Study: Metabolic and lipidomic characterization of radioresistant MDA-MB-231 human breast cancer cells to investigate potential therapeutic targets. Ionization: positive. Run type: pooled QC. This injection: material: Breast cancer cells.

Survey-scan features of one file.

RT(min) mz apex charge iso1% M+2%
0.94 1010.3 3.8e4 - - -
0.94 804.2 5.4e4 - - -
0.95 782.7 3.8e4 - - -
0.95 802.1 6.8e4 - - -
0.95 801.4 6.5e4 - - -
0.95 759.3 4.3e4 - - -
0.96 787.4 1.1e5 - - -
0.96 563.1 5.6e4 - - -
0.96 595.1 4.2e4 - - -
0.96 819.6 3.9e4 1 71 -
0.96 786.5 1.2e5 - - -
0.97 1011.1 1.2e5 - - -
0.97 803.8 6.5e4 - - -
0.97 803.2 9.1e4 - - -
0.98 819.1 6.6e4 - - -
0.98 786.0 6.1e4 - - -
0.98 1009.4 3.7e4 - - -
0.98 507.6 7.2e4 - - -
0.98 579.0 4.2e4 - - -
0.98 800.1 4.3e4 - - -
0.98 802.9 1.0e5 - - -
0.99 800.4 5.9e4 - - -
0.99 802.5 6.6e4 - - -
0.99 1009.6 4.1e4 1 75 -
0.99 761.4 5.5e4 1 60 -
0.99 804.3 5.1e4 - - -
0.99 578.7 4.3e4 - - -
1.00 508.7 3.7e4 - - -
1.00 761.1 6.0e4 - - -
1.00 761.5 5.4e4 - - -
1.00 720.4 4.9e4 - - -
1.00 532.2 3.9e4 1 39 -
1.01 1011.4 1.2e5 - - -
1.01 563.0 4.9e4 - - -
1.01 746.5 3.9e4 - - -
1.01 788.3 8.1e4 - - -
1.01 758.8 4.2e4 - - -
1.01 801.9 6.3e4 - - -
1.01 1013.4 5.1e4 - - -
1.01 1013.6 4.8e4 - - -
1.01 787.6 9.2e4 - - -
1.01 1010.3 4.7e4 - - -
1.01 787.1 1.2e5 - - -
1.01 801.2 7.8e4 - - -
1.02 801.5 6.0e4 - - -
1.02 818.7 5.7e4 - - -
1.02 820.2 4.1e4 - - -
1.03 803.6 7.3e4 - - -
1.03 800.8 6.7e4 - - -
1.03 592.8 4.3e4 - - -
1.03 1012.5 9.3e4 - - -
1.03 507.6 6.8e4 - - -
1.04 760.6 1.1e5 - - -
1.04 802.4 7.0e4 - - -
1.04 801.8 6.3e4 - - -
1.04 1012.2 1.0e5 1 50 -
1.04 761.1 5.4e4 - - -
1.04 759.9 4.3e4 - - -
1.04 786.0 4.7e4 - - -
1.04 610.7 3.8e4 - - -
1.05 818.9 6.0e4 - - -
1.05 788.0 7.5e4 - - -
1.05 784.6 3.7e4 - - -
1.05 1010.6 7.3e4 - - -
1.05 720.4 4.4e4 - - -
1.05 611.2 4.3e4 - - -
1.05 804.5 4.1e4 - - -
1.05 1010.4 4.2e4 - - -
1.06 507.6 6.1e4 - - -
1.06 733.5 3.7e4 - - -
1.06 819.3 5.6e4 - - -
1.06 761.8 4.6e4 - - -
1.06 594.7 3.8e4 - - -
1.06 786.2 6.9e4 - - -
1.06 732.6 6.5e4 - - -
1.07 800.4 4.9e4 - - -
1.07 801.1 6.5e4 - - -
1.07 610.9 4.1e4 - - -
1.08 720.4 4.2e4 - - -
1.08 761.5 5.8e4 - - -
1.08 820.2 4.0e4 1 81 -
1.09 788.9 5.4e4 - - -
1.09 563.2 4.5e4 - - -
1.09 1011.9 9.0e4 - - -
1.09 786.3 8.2e4 - - -
1.09 720.1 3.8e4 - - -
1.09 506.6 1.5e5 - - -
1.09 802.7 8.7e4 - - -
1.09 594.5 3.7e4 - - -
1.10 1011.5 1.2e5 - - -
1.10 1009.1 3.8e4 1 69 -
1.10 803.2 9.9e4 - - -
1.10 802.9 8.9e4 - - -
1.10 789.4 4.4e4 - - -
1.10 784.8 4.0e4 - - -
1.10 758.7 4.2e4 - - -
1.10 609.0 4.1e4 - - -
1.11 1012.7 6.5e4 - - -
1.11 819.2 5.9e4 - - -
1.11 594.8 4.1e4 - - -
